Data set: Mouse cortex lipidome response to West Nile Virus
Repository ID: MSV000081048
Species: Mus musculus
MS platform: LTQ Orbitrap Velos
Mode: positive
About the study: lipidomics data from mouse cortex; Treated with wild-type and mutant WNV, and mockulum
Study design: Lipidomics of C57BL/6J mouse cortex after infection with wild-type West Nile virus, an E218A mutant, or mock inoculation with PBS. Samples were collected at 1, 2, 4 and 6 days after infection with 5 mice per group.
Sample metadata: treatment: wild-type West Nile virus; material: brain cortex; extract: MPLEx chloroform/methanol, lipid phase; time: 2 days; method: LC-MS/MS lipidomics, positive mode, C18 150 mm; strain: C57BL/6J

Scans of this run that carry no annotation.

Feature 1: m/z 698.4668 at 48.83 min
{"ms2": [[331.1299, 100], [387.1919, 58], [499.2379, 15], [555.3002, 6], [184.0725, 4]]}

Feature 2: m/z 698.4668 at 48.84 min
{"ms2": [[653.5657, 100], [638.5489, 37], [585.5363, 36], [662.2563, 32], [524.8110, 30], [662.8724, 29], [636.6523, 27], [318.3867, 21], [497.0894, 15], [387.3924, 8]]}

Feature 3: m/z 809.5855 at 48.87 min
{"ms2": [[184.0731, 100], [185.0767, 31], [186.0774, 21], [124.9997, 4]]}

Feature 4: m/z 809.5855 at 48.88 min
{"ms2": [[184.0804, 100], [185.0602, 25], [185.9787, 8], [624.4244, 5], [791.5281, 5], [668.6787, 5], [527.4501, 4]]}

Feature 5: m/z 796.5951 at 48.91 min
{"ms2": [[579.5286, 100], [577.5674, 32], [625.5519, 30], [578.5491, 22], [778.6016, 9], [391.3205, 6], [751.2174, 6], [371.4166, 6], [779.3436, 5], [681.7969, 4], [184.0888, 4], [423.3434, 4], [709.7026, 4]]}

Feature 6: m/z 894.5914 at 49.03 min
{"ms2": [[836.4578, 100], [796.5219, 11], [850.4603, 10], [712.7942, 10], [566.4471, 9], [709.5413, 9], [534.4597, 6], [610.6161, 6], [651.6716, 5], [753.2645, 5], [622.2404, 4], [557.6567, 4], [807.7429, 4], [834.9746, 4]]}

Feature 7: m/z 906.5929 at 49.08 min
{"ms2": [[848.7323, 100], [888.6621, 99], [651.6887, 92], [889.7249, 63], [847.8630, 32], [861.5948, 30], [623.6241, 25], [629.6090, 23], [846.4843, 21], [734.6141, 20], [811.0667, 19], [341.4234, 19], [819.6395, 17], [794.6586, 16]]}

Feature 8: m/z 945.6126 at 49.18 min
{"ms2": [[760.4801, 100], [858.4468, 37], [927.7340, 16], [627.6390, 13], [759.4696, 9], [319.0571, 8], [701.6318, 4]]}

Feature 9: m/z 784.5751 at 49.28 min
{"ms2": [[183.9957, 100], [185.0761, 34], [186.1037, 17], [643.6744, 9], [577.6586, 7], [708.6979, 6], [767.6929, 6], [521.4578, 5], [599.5575, 5], [769.4669, 5], [740.5261, 5], [704.5844, 4], [400.4113, 4], [752.9034, 3]]}

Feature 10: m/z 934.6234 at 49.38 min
{"ms2": [[629.6542, 100], [628.5845, 43], [627.6008, 21], [889.6278, 4]]}

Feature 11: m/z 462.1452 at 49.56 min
{"ms2": [[360.0285, 100], [342.0175, 47], [359.0281, 33], [149.0445, 27], [341.0156, 19], [430.0867, 14], [167.0566, 7], [150.0430, 6], [325.9896, 5], [226.0417, 4], [380.2273, 4], [398.8486, 4], [197.0213, 4], [223.0616, 4]]}

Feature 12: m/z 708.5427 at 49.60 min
{"ms2": [[184.0732, 100], [185.0768, 24], [186.0775, 10]]}

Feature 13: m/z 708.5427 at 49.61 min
{"ms2": [[183.9718, 100], [184.9673, 35], [186.0036, 15]]}

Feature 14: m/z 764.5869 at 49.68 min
{"ms2": [[184.0731, 100], [623.4994, 18], [579.5269, 12], [266.2834, 9], [370.2739, 6], [95.0855, 5], [91.0542, 3]]}

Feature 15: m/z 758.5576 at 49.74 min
{"ms2": [[183.9964, 100], [184.9960, 27], [186.0709, 8], [503.1419, 5], [740.5824, 3]]}

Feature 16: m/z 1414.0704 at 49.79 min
{"ms2": [[707.5544, 100], [706.5963, 83], [708.5466, 23], [721.5759, 14], [720.5812, 12], [890.6349, 7], [889.5837, 4], [1353.9978, 4], [722.6058, 4]]}

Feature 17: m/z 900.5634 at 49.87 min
{"ms2": [[715.5553, 100], [882.9509, 56], [864.8701, 50], [535.2958, 44], [813.5178, 40], [341.2910, 33], [760.3789, 21], [572.2283, 21], [882.0559, 18], [846.4452, 18], [616.3414, 18], [802.7451, 17], [630.9082, 16], [612.4904, 16]]}

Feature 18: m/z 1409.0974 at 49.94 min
{"ms2": [[889.5807, 100], [706.5469, 71], [703.5800, 56], [720.5535, 7], [717.6418, 4]]}

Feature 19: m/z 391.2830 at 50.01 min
{"ms2": [[149.0415, 100], [279.0895, 64], [355.3283, 23], [113.0939, 17], [255.2745, 12], [264.8879, 8], [251.3068, 5]]}

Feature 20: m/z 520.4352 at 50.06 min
{"ms2": [[264.2130, 100], [280.1684, 15], [179.0374, 5], [106.1215, 5], [398.2718, 4], [282.2906, 3]]}

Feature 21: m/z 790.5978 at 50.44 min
{"ms2": [[184.0730, 100], [692.5564, 32], [341.3026, 17], [651.5351, 10], [370.2760, 8], [649.5007, 7], [91.0547, 6], [196.1296, 5], [628.3614, 5], [355.4137, 5], [119.0837, 5], [570.0684, 5], [135.8592, 4], [443.5077, 4]]}

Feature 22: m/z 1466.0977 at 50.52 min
{"ms2": [[733.5964, 100], [732.6843, 92], [734.5311, 24], [747.6034, 16], [746.6135, 13], [916.6633, 7], [915.6675, 4], [748.5971, 4], [1406.0859, 4]]}

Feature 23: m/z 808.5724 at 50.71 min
{"ms2": [[183.9996, 100], [184.9851, 30], [186.0833, 11]]}

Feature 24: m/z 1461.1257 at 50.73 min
{"ms2": [[915.6531, 100], [732.6326, 86], [729.6096, 64], [746.5480, 6], [856.5870, 5], [711.6202, 5], [743.7559, 5], [916.7574, 4]]}

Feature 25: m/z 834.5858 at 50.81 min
{"ms2": [[649.5470, 100], [184.0321, 93], [747.4675, 35], [627.6024, 31], [185.0768, 29], [550.2816, 20], [208.0505, 17], [551.3799, 15], [186.0392, 14], [507.2041, 12], [736.4521, 11], [737.4388, 10], [651.4438, 9], [283.0665, 7]]}

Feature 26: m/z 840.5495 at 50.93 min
{"ms2": [[655.6517, 100], [699.6332, 77], [657.4111, 41], [781.4297, 36], [654.6820, 31], [742.6935, 26], [653.5581, 19], [822.4485, 13], [698.5833, 12], [753.7069, 5], [652.5392, 5], [693.5698, 5], [697.7683, 5], [741.7253, 5]]}

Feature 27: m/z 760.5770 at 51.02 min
{"ms2": [[184.0230, 100], [673.6855, 50], [724.4221, 32], [691.4816, 21], [402.0969, 15], [588.6263, 10], [185.0445, 10], [186.0364, 9], [377.1946, 8], [476.4686, 8], [420.2867, 8]]}

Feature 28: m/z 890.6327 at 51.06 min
{"ms2": [[707.4640, 100], [831.3879, 50], [832.6490, 16], [705.6171, 11], [685.3918, 5], [627.8007, 4], [671.6326, 4], [651.6644, 4], [746.6187, 4], [796.6984, 3]]}

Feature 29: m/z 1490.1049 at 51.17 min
{"ms2": [[758.5275, 100], [732.5627, 90], [746.5366, 16], [772.6571, 15], [915.7036, 5], [1431.1401, 5], [941.6525, 5], [783.5887, 3]]}

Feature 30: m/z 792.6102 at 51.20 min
{"ms2": [[652.5358, 100], [774.7784, 93], [341.4202, 46], [401.3545, 46], [356.1016, 39], [528.5859, 31], [623.5910, 29], [609.4987, 20], [403.0294, 19], [509.1935, 10]]}

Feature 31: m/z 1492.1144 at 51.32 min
{"ms2": [[759.5839, 100], [758.7208, 94], [732.6096, 93], [733.5796, 77], [760.5575, 38], [734.6530, 32], [773.7197, 22], [746.7355, 20], [747.7111, 18], [916.7704, 11], [1433.1740, 10], [772.5376, 10], [1432.2314, 6], [942.6709, 6]]}

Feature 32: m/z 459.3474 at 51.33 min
{"ms2": [[442.3558, 100], [376.3651, 46], [178.0284, 9], [151.0938, 8], [205.9273, 5], [377.1859, 4]]}

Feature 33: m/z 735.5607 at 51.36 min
{"ms2": [[184.0731, 100], [185.0768, 32], [186.0775, 22], [124.9997, 4]]}

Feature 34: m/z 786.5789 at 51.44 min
{"ms2": [[184.0731, 100], [186.0774, 41], [185.0768, 41], [187.0809, 9], [124.9996, 4]]}

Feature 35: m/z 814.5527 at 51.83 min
{"ms2": [[673.6019, 100], [629.5330, 89], [716.5100, 50], [785.0718, 5], [755.8198, 5], [787.5605, 4], [627.5806, 3], [441.3273, 3]]}

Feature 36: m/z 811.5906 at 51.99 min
{"ms2": [[184.0730, 100], [185.0767, 30], [186.0773, 21], [124.9997, 4]]}

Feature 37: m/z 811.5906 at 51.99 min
{"ms2": [[184.0240, 100], [185.0195, 42], [186.0266, 27], [713.5511, 5], [187.0690, 4]]}

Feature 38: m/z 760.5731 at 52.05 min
{"ms2": [[183.9860, 100], [185.0143, 23], [186.0021, 12]]}

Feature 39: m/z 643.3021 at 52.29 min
{"ms2": [[626.2675, 100], [267.2066, 29], [625.5408, 20], [342.0085, 9], [269.2319, 9], [268.1808, 8], [624.3555, 5], [340.0429, 4], [340.8630, 4]]}

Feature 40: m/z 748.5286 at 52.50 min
{"ms2": [[388.2587, 100], [361.2642, 23], [183.9952, 18], [730.5603, 13], [607.4822, 10], [185.0031, 4]]}

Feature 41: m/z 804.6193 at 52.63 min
{"ms2": [[745.6985, 100], [621.5909, 32], [507.2328, 20], [786.5757, 16], [749.4996, 14], [706.5193, 8], [663.6946, 8], [632.8890, 7], [649.4854, 6], [720.5941, 6], [524.1314, 5], [559.5960, 3], [184.0293, 3]]}

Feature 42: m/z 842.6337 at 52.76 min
{"ms2": [[184.0730, 100], [659.5005, 44], [146.9815, 20], [783.4805, 7], [637.5161, 5], [657.5736, 4]]}

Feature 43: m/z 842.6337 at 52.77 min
{"ms2": [[783.5461, 100], [657.7397, 36], [784.4468, 24], [701.6495, 19], [657.0908, 16], [659.5931, 16], [183.9816, 13], [824.7845, 12], [455.4411, 4], [660.5417, 4], [492.3468, 4], [744.7590, 3]]}

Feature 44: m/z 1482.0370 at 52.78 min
{"ms2": [[184.0730, 100], [124.9995, 11], [1297.7311, 11], [732.7133, 6], [1262.3131, 6], [178.9546, 5], [1291.7584, 5], [1041.8641, 5], [244.7731, 5], [536.0757, 5], [1241.9187, 5], [155.9663, 5], [1273.1564, 5], [134.8709, 5]]}

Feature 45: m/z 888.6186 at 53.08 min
{"ms2": [[806.7100, 100], [703.6123, 38], [282.9933, 34], [829.4678, 18], [705.5421, 17], [870.6128, 12], [790.6627, 10], [284.0251, 8], [628.6349, 8], [606.6270, 7], [845.7021, 7], [821.3729, 6], [627.6296, 6], [807.8512, 6]]}

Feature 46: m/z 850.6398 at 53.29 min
{"ms2": [[184.0729, 100], [218.0564, 14], [665.5449, 14], [225.0995, 9], [718.6595, 7], [268.0671, 7], [815.3094, 6], [151.1693, 6], [772.0709, 6], [308.8454, 6], [302.9514, 5], [92.9654, 5]]}

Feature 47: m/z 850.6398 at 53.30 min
{"ms2": [[585.3564, 100], [815.2285, 47], [832.6140, 44], [567.3877, 36], [479.4903, 28], [728.4022, 28], [550.4200, 28], [778.2858, 25], [284.3137, 20], [218.0225, 19], [568.2024, 17]]}

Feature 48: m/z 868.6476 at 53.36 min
{"ms2": [[602.3617, 100], [809.6632, 93], [770.6287, 89], [727.7531, 70], [808.6399, 48], [850.9229, 40], [788.7141, 34], [569.4869, 27], [262.0230, 24], [758.5242, 23], [837.5735, 22], [459.3434, 21], [793.7679, 21], [843.1948, 20]]}

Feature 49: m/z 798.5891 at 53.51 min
{"ms2": [[184.0072, 100], [185.0000, 31], [185.9875, 12]]}

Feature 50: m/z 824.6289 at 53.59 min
{"ms2": [[806.4105, 100], [644.7060, 93], [807.3695, 55], [662.8966, 43], [570.4644, 35], [726.4814, 34], [639.2559, 19], [185.1478, 19]]}

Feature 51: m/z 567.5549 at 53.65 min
{"ms2": [[549.5982, 100], [339.3810, 37], [525.1848, 29], [512.5768, 23], [511.4169, 17], [233.2131, 13], [136.9289, 7], [299.9800, 6], [550.4822, 5], [333.2843, 4]]}

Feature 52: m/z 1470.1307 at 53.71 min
{"ms2": [[735.6458, 100], [734.7751, 81], [736.5959, 25], [749.6501, 14], [748.6686, 12], [918.6942, 7], [917.6927, 5], [750.6273, 5], [1410.1073, 3]]}

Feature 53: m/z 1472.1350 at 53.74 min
{"ms2": [[184.0731, 100], [185.0767, 21], [186.0774, 11], [124.9996, 4]]}

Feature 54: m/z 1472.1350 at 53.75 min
{"ms2": [[736.6361, 100], [737.6941, 73], [735.6146, 43], [734.7362, 28], [749.8198, 25], [1413.2609, 18], [751.7820, 18], [919.8774, 13], [901.7222, 13], [738.7087, 11], [750.6130, 10], [752.7889, 7], [748.6661, 5], [922.8879, 4]]}

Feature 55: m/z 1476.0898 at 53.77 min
{"ms2": [[742.6702, 100], [734.6680, 98], [743.7614, 56], [735.6659, 23], [756.5875, 22], [748.7500, 16], [757.7114, 8], [749.5081, 8], [918.7589, 7], [736.4463, 5], [917.7865, 5], [718.5165, 5], [926.3069, 4], [819.7208, 4]]}

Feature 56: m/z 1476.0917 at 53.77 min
{"ms2": [[742.6643, 100], [741.4073, 71], [734.5947, 65], [739.6117, 54], [748.6732, 28], [819.9246, 26], [738.6165, 23], [1120.8301, 19], [1468.1046, 19], [737.6907, 18], [740.3036, 17], [753.5704, 17], [735.7527, 16], [751.5576, 14]]}

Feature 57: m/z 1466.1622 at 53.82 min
{"ms2": [[731.6785, 100], [917.7343, 73], [735.6022, 48], [918.7565, 41], [734.6792, 32], [920.0009, 11], [732.8743, 7], [737.0513, 5]]}

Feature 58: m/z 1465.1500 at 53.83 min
{"ms2": [[734.7356, 100], [917.7238, 89], [731.6677, 78], [858.6052, 16], [837.7383, 9]]}

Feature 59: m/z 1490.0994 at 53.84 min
{"ms2": [[146.9815, 100], [573.4839, 93], [697.4769, 81], [756.5498, 65], [551.5027, 44], [198.0884, 9], [441.2375, 6]]}

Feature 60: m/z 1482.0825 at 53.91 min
{"ms2": [[734.6750, 100], [746.8943, 74], [735.7502, 69], [748.7053, 62], [747.7324, 43], [746.2100, 36], [1114.8555, 35], [736.8299, 34], [1113.7375, 34], [749.9128, 21], [985.5247, 21], [1352.4066, 17], [1206.0626, 17], [762.8020, 13]]}

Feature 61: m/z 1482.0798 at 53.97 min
{"ms2": [[734.7380, 100], [753.6603, 71], [570.5861, 50], [1117.3599, 50], [1115.8868, 38], [735.6426, 34], [920.1583, 30], [736.8851, 27], [748.9095, 21], [694.6844, 20], [917.6611, 19], [821.9880, 18], [932.8560, 18], [1469.0898, 15]]}

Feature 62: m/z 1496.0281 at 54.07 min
{"ms2": [[735.5919, 100], [761.6092, 99], [762.6000, 65], [736.5723, 59], [734.5552, 55], [760.5806, 53], [749.6256, 16], [775.7133, 16], [763.6814, 12], [776.7059, 11], [1437.1293, 10], [748.5923, 9], [774.6068, 8], [737.5327, 7]]}

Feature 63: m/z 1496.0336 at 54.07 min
{"ms2": [[761.6047, 100], [735.6207, 86], [760.6136, 83], [734.5981, 76], [762.5373, 21], [775.7162, 16], [736.6219, 15], [774.6326, 14], [748.6034, 14], [749.7089, 11], [1436.0717, 9], [944.6700, 8], [918.7522, 5], [943.8417, 5]]}

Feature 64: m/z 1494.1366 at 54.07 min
{"ms2": [[760.6440, 100], [734.6237, 93], [774.6205, 16], [748.6179, 12], [943.6805, 10], [945.6969, 7], [761.6171, 7], [917.6910, 6], [944.7324, 6], [1435.1952, 5], [733.9458, 5], [762.7034, 4], [732.7229, 4]]}

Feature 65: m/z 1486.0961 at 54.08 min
{"ms2": [[753.7648, 100], [754.8191, 73], [735.6530, 69], [736.7617, 63], [694.7700, 44], [737.7098, 30], [755.7310, 23], [695.6089, 22], [570.6201, 22], [734.7103, 19], [738.6628, 17], [1119.5171, 14], [1117.6381, 12], [571.7281, 11]]}

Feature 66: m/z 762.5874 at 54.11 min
{"ms2": [[184.0071, 100], [185.0113, 28], [185.9827, 11]]}

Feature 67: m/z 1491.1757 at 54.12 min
{"ms2": [[943.6353, 100], [760.5895, 66], [731.5994, 50], [944.6770, 10], [774.6548, 9], [761.6371, 6], [756.5590, 4], [732.5410, 4], [757.6161, 4]]}

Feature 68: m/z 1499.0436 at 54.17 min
{"ms2": [[184.0730, 100], [185.0767, 22], [186.0775, 13], [124.9995, 4]]}

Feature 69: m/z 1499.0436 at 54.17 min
{"ms2": [[762.6342, 100], [736.5802, 93], [737.5712, 85], [763.6029, 77], [735.6707, 70], [761.6649, 66], [764.6258, 39], [738.5559, 36], [749.6424, 25], [750.5648, 23], [734.5948, 22], [751.5482, 20], [760.6429, 20], [768.5823, 16]]}

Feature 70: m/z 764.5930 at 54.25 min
{"ms2": [[184.0730, 100], [186.0774, 45], [185.0767, 42], [187.0809, 10], [124.9997, 4]]}

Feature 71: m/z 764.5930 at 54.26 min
{"ms2": [[183.9721, 100], [185.1381, 49], [185.9749, 40], [623.6809, 12], [721.5388, 7], [186.9136, 6], [728.6342, 4]]}

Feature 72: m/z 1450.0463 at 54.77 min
{"ms2": [[725.6118, 100], [726.6980, 58], [724.8023, 46], [948.9492, 38], [364.3847, 37], [947.9011, 24], [365.2908, 21], [583.6737, 19], [361.3323, 17], [584.5657, 15], [484.4421, 14], [362.2379, 11], [363.7833, 8], [302.2153, 7]]}

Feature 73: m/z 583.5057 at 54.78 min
{"ms2": [[235.2028, 100], [509.5004, 78], [279.3094, 70], [355.2946, 52], [257.1558, 42], [157.2041, 36], [491.5004, 31], [201.1554, 27], [291.2520, 27], [564.7739, 26], [415.3918, 19], [517.9685, 15], [158.1036, 7]]}

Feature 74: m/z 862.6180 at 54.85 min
{"ms2": [[183.9393, 100], [185.0149, 34], [655.6305, 27], [764.5995, 16], [775.7969, 12], [550.3298, 11], [844.6500, 11], [551.2693, 10], [677.5001, 8], [207.9519, 8], [651.5400, 7], [185.9875, 5]]}

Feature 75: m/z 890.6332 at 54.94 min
{"ms2": [[651.6987, 100], [847.6948, 50], [749.5979, 21], [767.5496, 17], [872.0569, 15]]}

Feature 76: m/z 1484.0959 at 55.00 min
{"ms2": [[760.7059, 100], [749.6215, 38], [734.5908, 30], [750.5170, 29], [748.8005, 17], [918.9529, 11], [694.7251, 10], [693.7751, 9], [762.6306, 8], [1244.9303, 7], [552.7542, 5], [1306.4935, 5], [808.6556, 4], [718.8918, 4]]}

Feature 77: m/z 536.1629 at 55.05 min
{"ms2": [[299.0612, 100], [281.0507, 71], [149.0447, 56], [415.0359, 43], [344.9760, 23], [359.0280, 16], [167.0552, 16], [221.0840, 12], [223.0632, 10], [341.0172, 9], [239.0945, 6], [326.9645, 4], [225.0427, 4]]}

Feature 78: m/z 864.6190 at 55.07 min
{"ms2": [[184.0728, 100], [185.0763, 19], [262.0503, 11], [186.0768, 8], [207.9978, 5], [124.9995, 4]]}

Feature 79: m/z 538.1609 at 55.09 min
{"ms2": [[301.0582, 100], [149.0446, 97], [299.0611, 86], [417.0338, 75], [283.0479, 74], [281.0507, 62], [300.0617, 43], [346.9734, 29], [282.0508, 28], [167.0552, 28], [151.0412, 24], [361.0249, 22], [221.0840, 14], [344.9746, 13]]}

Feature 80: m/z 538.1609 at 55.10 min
{"ms2": [[521.1080, 100], [505.1154, 33], [283.0757, 10], [281.0479, 6], [282.0388, 4]]}

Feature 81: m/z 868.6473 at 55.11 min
{"ms2": [[727.6987, 100], [850.8210, 18], [586.8024, 11], [808.4664, 3]]}

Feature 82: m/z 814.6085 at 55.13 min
{"ms2": [[184.0731, 100], [186.0774, 43], [185.0768, 42], [187.0809, 9], [124.9997, 7]]}

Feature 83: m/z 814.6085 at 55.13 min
{"ms2": [[184.9512, 100], [184.0867, 96], [185.9180, 54], [673.6971, 24], [771.7122, 16], [741.5470, 16], [526.4247, 9]]}

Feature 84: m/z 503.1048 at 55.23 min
{"ms2": [[149.0446, 100], [299.0611, 57], [344.9756, 45], [281.0505, 42], [167.0550, 27], [221.0838, 16], [359.0272, 12], [239.0947, 8], [326.9647, 7], [415.0354, 7], [341.0165, 6], [324.9857, 3]]}

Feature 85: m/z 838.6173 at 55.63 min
{"ms2": [[183.9618, 100], [185.0251, 46], [653.5275, 33], [185.9426, 20], [527.9003, 9], [775.8546, 6], [528.5653, 5]]}

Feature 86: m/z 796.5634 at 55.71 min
{"ms2": [[184.0730, 100], [264.2673, 13], [651.5122, 10], [655.5465, 7], [385.0048, 5], [652.5184, 5], [713.5121, 5], [148.9298, 4], [464.4308, 4], [294.8849, 4]]}

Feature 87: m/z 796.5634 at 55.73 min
{"ms2": [[616.6403, 100], [634.6533, 78], [655.7112, 69], [653.6414, 28], [654.6161, 21], [627.5864, 17], [618.8329, 8], [652.6226, 8], [617.2638, 7], [635.4036, 6], [512.2416, 4], [578.3721, 4], [511.2784, 3]]}

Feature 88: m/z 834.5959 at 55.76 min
{"ms2": [[184.0602, 100], [775.4474, 19], [524.5664, 8], [568.3541, 6], [763.8617, 3]]}

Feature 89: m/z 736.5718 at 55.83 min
{"ms2": [[184.0786, 100], [186.2327, 34], [677.6172, 28], [185.1364, 20], [574.9365, 14]]}

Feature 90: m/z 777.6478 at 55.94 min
{"ms2": [[637.6362, 100], [185.0909, 20], [413.3505, 12], [184.1086, 11], [494.3152, 11], [586.6918, 6], [421.6888, 6], [414.3081, 5], [598.5211, 5], [392.3562, 4]]}

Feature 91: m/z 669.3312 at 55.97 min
{"ms2": [[295.1961, 100], [652.4323, 77], [651.7687, 38], [340.0499, 28], [283.2918, 14], [311.3393, 9], [653.1025, 7], [613.3861, 4], [385.2035, 3]]}
